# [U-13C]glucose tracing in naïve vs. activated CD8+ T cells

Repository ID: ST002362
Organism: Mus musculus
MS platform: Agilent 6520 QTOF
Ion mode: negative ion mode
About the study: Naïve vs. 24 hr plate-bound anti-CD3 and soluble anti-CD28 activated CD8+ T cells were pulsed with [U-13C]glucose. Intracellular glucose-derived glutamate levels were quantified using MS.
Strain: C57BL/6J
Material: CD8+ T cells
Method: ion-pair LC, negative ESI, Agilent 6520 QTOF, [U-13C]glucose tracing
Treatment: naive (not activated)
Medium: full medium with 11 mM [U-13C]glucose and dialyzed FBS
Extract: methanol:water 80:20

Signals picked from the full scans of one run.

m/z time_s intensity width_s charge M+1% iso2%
485.011 197 1.1e3 3 - - -
419.020 198 1.7e3 4 - - -
257.000 198 1.6e3 4 - - -
413.011 198 1.4e3 2 - - -
329.001 198 1.5e3 9 - - -
429.016 198 1.3e3 9 - - -
242.998 198 1.1e3 5 - - -
461.018 198 1.1e3 10 - - -
473.011 198 1.5e3 25 - - -
267.007 198 1.4e3 4 - - -
301.011 199 1.7e3 3 - - -
228.998 199 1.3e3 10 - - -
329.005 199 1.5e3 2 - - -
230.998 199 1.4e3 4 - - -
360.184 199 1.1e3 8 - - -
401.018 199 1.5e3 5 - - -
411.011 199 1.3e3 8 - - -
421.015 199 1.6e3 5 - - -
186.001 199 1.4e3 23 - - -
457.012 200 1.6e3 8 - - -
481.012 200 1.2e3 2 - - -
168.995 200 1.1e3 11 - - -
242.995 200 1.1e3 2 - - -
293.001 200 1.2e3 7 - - -
311.001 200 1.1e3 4 - - -
326.999 200 1.8e3 1 - - -
223.009 200 1.4e3 3 - - -
118.994 200 1.1e3 2 - - -
353.020 201 1.4e3 1 - - -
191.012 201 1.3e3 3 - - -
299.005 201 1.2e3 3 - - -
301.006 201 1.9e3 3 - - -
229.000 201 1.2e3 3 - - -
134.896 201 1.1e3 4 - - -
186.996 201 1.1e3 10 - - -
385.015 201 1.6e3 4 - - -
433.015 201 1.6e3 6 - - -
247.000 201 1.5e3 8 - - -
413.018 201 1.4e3 4 - - -
127.003 201 1.4e3 20 - - -
